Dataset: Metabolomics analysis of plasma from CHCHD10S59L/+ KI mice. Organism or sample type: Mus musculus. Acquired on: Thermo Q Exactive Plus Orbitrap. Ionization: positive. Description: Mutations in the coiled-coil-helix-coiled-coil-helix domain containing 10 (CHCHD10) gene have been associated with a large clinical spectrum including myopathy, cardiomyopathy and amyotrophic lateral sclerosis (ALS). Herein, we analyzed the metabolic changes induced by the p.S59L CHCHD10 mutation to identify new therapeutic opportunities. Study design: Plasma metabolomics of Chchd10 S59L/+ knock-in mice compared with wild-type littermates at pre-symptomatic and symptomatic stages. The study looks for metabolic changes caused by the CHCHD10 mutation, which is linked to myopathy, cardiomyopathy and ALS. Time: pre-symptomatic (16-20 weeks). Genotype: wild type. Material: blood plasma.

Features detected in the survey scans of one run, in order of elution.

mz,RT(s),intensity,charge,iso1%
406.217,298,1.8e6,-,-
342.141,298,6.0e5,-,-
403.170,299,3.5e5,-,-
102.092,300,4.7e5,-,-
533.327,300,1.5e6,1,31
545.354,300,8.8e5,-,-
498.290,300,6.3e5,1,31
480.280,300,6.2e5,1,29
114.067,300,6.2e5,-,-
516.301,300,5.9e5,1,38
462.269,300,4.0e5,-,-
561.359,300,3.5e5,-,-
641.316,300,3.1e5,-,-
111.056,301,3.9e5,-,-
546.357,301,3.1e5,-,-
174.149,302,7.0e5,1,12
446.249,304,4.7e5,-,-
462.269,304,4.4e5,-,-
561.359,304,3.8e5,-,-
418.158,304,5.4e5,-,-
140.082,304,4.2e5,-,-
401.347,304,2.3e6,1,15
216.070,304,3.7e5,1,12
209.096,305,1.6e6,-,-
222.115,305,3.8e5,-,-
61.041,305,7.4e5,-,-
86.061,306,5.6e5,-,-
388.224,306,4.3e5,-,-
434.248,307,3.9e5,-,-
113.108,307,3.1e5,-,-
342.141,307,1.5e6,1,13
533.327,307,1.5e6,1,29
516.300,307,5.9e5,1,29
480.279,307,5.8e5,1,33
498.290,307,5.7e5,1,40
462.269,307,3.7e5,1,33
561.359,307,3.1e5,-,-
342.265,307,3.6e5,1,26
130.159,310,6.0e5,-,-
159.158,310,6.3e5,-,-
394.297,310,3.8e5,1,25
323.124,310,3.6e5,-,-
111.056,311,5.7e5,-,-
322.131,311,1.2e6,-,-
396.312,311,6.1e5,-,-
242.176,311,6.3e5,1,17
300.193,312,6.6e5,-,-
289.101,313,6.7e5,1,16
370.296,316,2.1e6,1,24
279.117,316,1.1e6,-,-
325.250,316,9.8e5,1,26
446.249,316,5.3e5,-,-
375.212,316,4.9e5,-,-
188.129,316,3.4e5,-,-
410.292,317,4.7e5,-,-
358.296,317,5.1e5,1,21
344.281,318,6.7e5,1,22
349.213,318,3.0e5,1,23
99.092,318,4.5e5,-,-
533.327,319,1.1e6,1,34
480.279,319,5.6e5,-,-
516.301,319,5.5e5,1,33
498.290,319,4.9e5,1,31
462.269,319,3.2e5,1,31
275.143,320,1.6e6,-,-
342.141,320,1.3e6,1,13
59.061,320,3.6e5,-,-
373.316,321,7.0e5,1,13
102.128,322,1.0e6,1,7
281.187,322,4.2e5,1,22
100.076,323,4.0e5,-,-
368.281,324,8.8e5,1,25
358.214,324,5.2e5,-,-
297.182,326,7.6e5,1,21
342.141,327,1.4e6,1,12
533.327,327,1.3e6,1,30
480.280,327,7.6e5,1,29
516.301,327,7.2e5,-,-
498.290,327,6.0e5,1,27
114.067,327,5.6e5,-,-
462.269,327,3.8e5,1,28
561.359,327,3.4e5,1,44
229.155,327,3.0e5,-,-
293.133,328,1.5e6,1,16
242.151,328,8.5e5,1,13
115.124,331,4.1e5,-,-
359.190,331,9.6e5,1,24
130.160,331,6.3e5,-,-
134.118,332,5.6e5,-,-
360.229,332,3.3e5,-,-
480.279,332,6.7e5,-,-
561.359,332,4.2e5,-,-
462.269,332,3.8e5,-,-
267.117,333,1.6e6,1,13
154.098,333,6.4e5,1,8
364.123,333,3.3e5,-,-
342.141,333,2.3e6,1,12
533.327,333,1.4e6,1,27
516.301,333,5.6e5,-,-
498.290,333,5.3e5,-,-
182.093,333,4.9e5,1,11
305.135,335,3.6e5,-,-
300.193,335,6.4e5,1,15
130.160,336,6.0e5,-,-
321.218,337,7.6e5,1,21
86.097,337,3.8e5,-,-
342.265,339,4.0e5,1,28
344.281,339,1.0e6,1,23
74.061,341,6.3e5,-,-
221.093,344,4.7e5,-,-
315.229,345,7.0e5,1,17
421.181,345,3.2e5,1,28
174.124,347,5.2e5,1,9
215.176,348,6.4e5,-,-
560.336,349,3.7e5,-,-
533.327,350,1.4e6,1,30
287.234,350,1.3e6,1,17
559.333,350,1.2e6,-,-
325.250,350,9.5e5,1,20
480.279,350,7.4e5,1,29
516.301,350,6.9e5,1,30
170.118,350,6.5e5,1,9
498.290,350,5.9e5,1,29
382.260,350,5.9e5,1,23
561.359,350,4.6e5,-,-
462.269,350,3.7e5,1,26
273.135,351,1.2e6,1,14
458.204,352,6.3e5,1,28
363.229,353,4.8e5,-,-
456.333,354,8.0e5,1,28
335.197,354,4.9e5,-,-
61.041,354,6.1e5,-,-
114.067,354,6.1e5,-,-
83.061,355,1.4e6,-,-
345.276,355,9.3e5,1,19
191.107,355,5.5e5,-,-
720.392,355,4.7e5,1,46
117.058,355,4.0e5,-,-
226.144,356,9.0e5,-,-
143.073,356,4.6e5,-,-
115.055,356,3.6e5,-,-
158.084,356,3.4e5,-,-
149.101,356,7.0e5,-,-
114.092,356,5.3e5,-,-
374.209,356,3.5e5,-,-
132.081,357,1.8e6,1,9
143.073,357,4.9e5,-,-
375.211,357,3.8e5,1,22
170.060,357,1.4e6,1,13
130.065,357,9.1e5,1,10
157.076,357,6.4e5,-,-
142.065,357,4.0e5,-,-
115.055,357,3.5e5,-,-
112.076,357,5.7e5,-,-
160.076,357,4.9e5,-,-
106.087,357,1.6e6,1,8
243.054,357,7.8e5,1,12
61.041,357,6.4e5,-,-
166.087,357,5.1e5,-,-
158.118,357,4.4e5,1,11
192.065,357,3.8e5,1,20
72.082,358,1.3e6,-,-
209.093,358,1.1e6,1,11
314.220,358,3.7e5,-,-
132.066,358,3.3e5,-,-
100.113,358,3.1e5,-,-
316.249,358,3.3e5,1,20
364.123,358,2.1e6,1,15
86.061,358,6.3e5,-,-
61.041,358,5.8e5,-,-
475.134,358,3.4e5,1,41
248.126,359,1.4e6,-,-
343.110,359,6.3e5,1,20
385.037,360,6.8e5,1,16
83.061,361,1.1e6,1,7
211.069,361,6.4e5,-,-
538.282,361,6.6e5,1,28
173.079,361,5.6e5,-,-
215.126,361,3.1e5,-,-
86.061,361,5.8e5,-,-
174.124,362,8.0e5,1,11
191.082,362,5.8e5,1,16
217.105,362,4.0e5,-,-
61.041,364,6.3e5,-,-
90.986,364,4.5e5,-,-
158.944,364,3.1e5,-,-
319.150,365,4.5e5,-,-
172.095,365,2.3e6,1,8
106.087,365,1.2e6,-,-
327.117,365,4.0e5,-,-
364.122,366,1.7e6,-,-
170.079,366,1.4e6,-,-
737.362,366,6.1e5,-,-
624.849,366,8.5e5,-,-
668.872,366,6.5e5,-,-
202.069,366,5.2e5,-,-
736.860,366,2.4e6,-,-
771.356,366,1.1e6,2,151
805.350,366,9.2e5,2,51
839.344,366,3.2e5,-,-
446.248,367,3.6e5,-,-
156.063,367,3.4e5,-,-
295.943,367,4.9e5,-,-
83.061,367,1.2e6,-,-
228.085,367,5.9e5,-,-
92.982,367,4.4e5,-,-
160.969,368,8.4e5,-,-
132.004,368,1.3e6,-,-
420.886,369,2.1e6,1,7
352.899,369,1.6e6,-,-
556.861,369,1.2e6,-,-
765.840,369,3.4e5,1,28
561.268,369,3.1e5,-,-
80.949,369,1.9e6,-,-
90.968,369,5.2e5,-,-
375.211,369,6.1e5,-,-
279.117,369,4.5e5,-,-
194.115,369,3.5e5,-,-
828.813,369,3.4e5,-,-
696.240,369,3.3e5,-,-
218.920,369,1.7e6,-,-
488.874,369,1.4e6,-,-
230.064,369,1.3e6,-,-
692.837,369,9.9e5,-,-
560.264,369,9.4e5,-,-
422.883,369,6.9e5,-,-
82.946,369,6.8e5,-,-
211.070,369,6.6e5,-,-
760.825,369,6.5e5,-,-
354.896,369,6.0e5,-,-
558.859,369,5.6e5,-,-
628.252,369,5.2e5,-,-
490.871,369,4.5e5,-,-
626.847,369,3.7e5,-,-
539.285,369,3.4e5,-,-
284.911,369,3.3e5,-,-
410.857,369,3.2e5,-,-
74.097,370,5.6e5,-,-
61.041,370,5.0e5,-,-
86.061,372,5.5e5,-,-
347.232,372,9.2e5,-,-
72.082,372,6.9e5,-,-
538.283,373,1.2e6,1,32
533.327,373,9.5e5,1,26
104.108,373,7.0e5,-,-
210.111,373,5.0e5,1,10
480.279,373,4.9e5,1,26
516.301,373,4.3e5,1,20
498.290,373,3.5e5,1,40
410.858,373,3.3e5,-,-
623.319,373,5.2e5,1,34
601.337,374,3.7e5,1,33
583.326,374,6.7e5,1,34
86.061,374,4.9e5,1,7
310.020,374,4.9e5,-,-
266.056,375,1.1e6,-,-
141.066,375,5.5e5,1,7
288.038,375,5.2e5,-,-
72.082,375,7.9e5,-,-
114.092,375,4.7e5,-,-
267.117,375,8.5e5,1,14
549.989,376,3.2e5,1,24
559.333,376,1.0e6,1,36
167.093,376,7.6e5,1,10
118.066,376,6.4e5,-,-
278.038,376,4.1e5,1,13
482.001,376,4.1e5,1,15
414.014,376,3.5e5,-,-
288.218,376,3.2e5,1,21
103.055,377,2.5e6,1,9
465.100,377,3.3e5,1,23
211.069,377,6.4e5,-,-
82.946,377,5.7e5,-,-
149.060,377,4.0e5,-,-
86.061,378,5.4e5,-,-
248.126,378,5.4e5,1,14
123.100,378,3.5e5,-,-
289.101,379,8.8e5,1,15
83.061,379,1.4e6,-,-
366.313,379,6.1e5,1,22
236.213,379,3.6e5,1,23
191.082,380,4.1e5,-,-
279.117,380,3.6e5,1,16
319.149,380,3.2e5,-,-
312.108,380,3.0e5,1,16
458.204,380,8.8e5,1,27
252.075,380,5.9e5,1,12
317.185,380,5.8e5,1,16
74.061,380,5.0e5,-,-
59.061,380,4.3e5,-,-
295.203,380,4.1e5,1,16
130.160,380,3.8e5,-,-
181.109,381,6.4e5,1,11
237.197,381,4.8e5,1,16
196.145,381,1.5e6,1,12
158.118,381,5.7e5,1,12
158.154,381,3.7e5,1,11
113.072,381,5.7e5,-,-
114.092,381,5.2e5,-,-
124.087,381,4.8e5,1,8
149.024,381,3.4e5,-,-
283.112,381,3.3e5,-,-
102.092,382,2.1e6,1,5
150.128,382,5.0e5,-,-
129.103,382,3.6e5,-,-
61.041,382,6.7e5,-,-
173.079,382,5.4e5,-,-
282.280,382,3.2e5,-,-
112.076,383,4.9e5,-,-
223.142,383,1.9e6,1,11
176.129,383,5.2e5,-,-
60.045,383,3.5e5,-,-
364.123,383,5.0e5,1,12
61.041,384,5.8e5,-,-
104.108,385,4.8e5,-,-
237.158,385,3.7e5,1,11
74.097,386,1.6e6,-,-
112.076,386,5.0e5,-,-
86.061,387,5.6e5,-,-
70.066,387,4.3e5,-,-
59.061,387,3.9e5,-,-
288.172,389,4.3e5,1,19
301.213,389,3.2e5,1,17
526.294,390,5.5e5,1,31
246.207,391,6.9e5,1,15
492.252,392,1.4e6,1,25
470.270,392,5.9e5,1,21
502.294,392,5.7e5,-,-
364.122,393,4.2e5,-,-
114.092,393,4.5e5,-,-
312.042,393,1.7e6,1,10
87.101,393,1.6e6,-,-
215.176,393,6.3e5,1,12
397.131,393,4.6e5,-,-
329.143,394,3.9e5,1,18
364.123,394,5.0e5,-,-
86.061,396,5.8e5,-,-
185.165,396,9.8e5,1,12
273.218,396,3.6e5,1,18
116.108,397,3.3e5,-,-
112.076,397,4.8e5,-,-
246.207,398,1.2e6,1,14
438.299,398,3.1e5,-,-
86.061,399,6.5e5,-,-
114.092,399,4.4e5,-,-
116.108,399,9.4e5,1,8
72.082,400,1.2e6,1,5
200.090,400,1.1e6,1,8
59.061,400,3.9e5,-,-
172.095,400,1.0e6,1,7
147.044,400,3.8e5,-,-
74.061,401,4.5e5,-,-
147.044,401,3.9e5,1,15
126.067,401,3.2e5,-,-
226.046,401,2.2e6,1,10
136.076,401,1.9e6,-,-
165.055,401,1.7e6,1,10
123.045,401,7.9e5,-,-
249.160,401,7.7e5,1,15
119.050,401,6.3e5,1,8
421.342,401,5.7e5,1,21
362.021,401,4.1e5,1,16
478.294,401,3.5e5,1,31
183.085,402,4.6e5,-,-
347.232,403,5.1e5,1,15
548.276,403,4.7e5,1,29
170.118,403,4.5e5,1,12
533.327,404,5.5e5,-,-
242.020,404,4.9e5,1,10
192.040,404,4.4e5,-,-
258.900,404,3.0e5,-,-
564.251,404,8.0e5,1,30
257.994,404,6.8e5,1,10
818.610,405,5.3e5,1,49
602.207,405,3.4e5,1,33
363.205,405,6.1e5,1,17
104.108,405,5.1e5,-,-
554.257,405,3.0e5,1,35
208.014,406,1.9e6,1,7
123.928,406,4.7e5,-,-
112.896,407,2.1e6,-,-
282.817,407,3.8e5,-,-
532.704,407,3.1e5,-,-
61.041,407,4.3e5,-,-
124.929,407,3.4e5,-,-
276.872,408,5.7e5,-,-
528.757,408,5.0e5,-,-
710.657,408,2.2e6,-,-
794.619,408,1.9e6,1,20
712.655,408,1.4e6,-,-
294.844,408,1.3e6,-,-
502.294,408,1.1e6,1,29
462.767,408,8.2e5,1,9
630.691,408,5.3e5,1,15
610.721,408,4.9e5,-,-
126.921,408,4.8e5,-,-
694.683,408,4.0e5,-,-
546.729,408,1.3e6,1,9
540.250,408,6.2e5,-,-
714.654,408,5.1e5,-,-
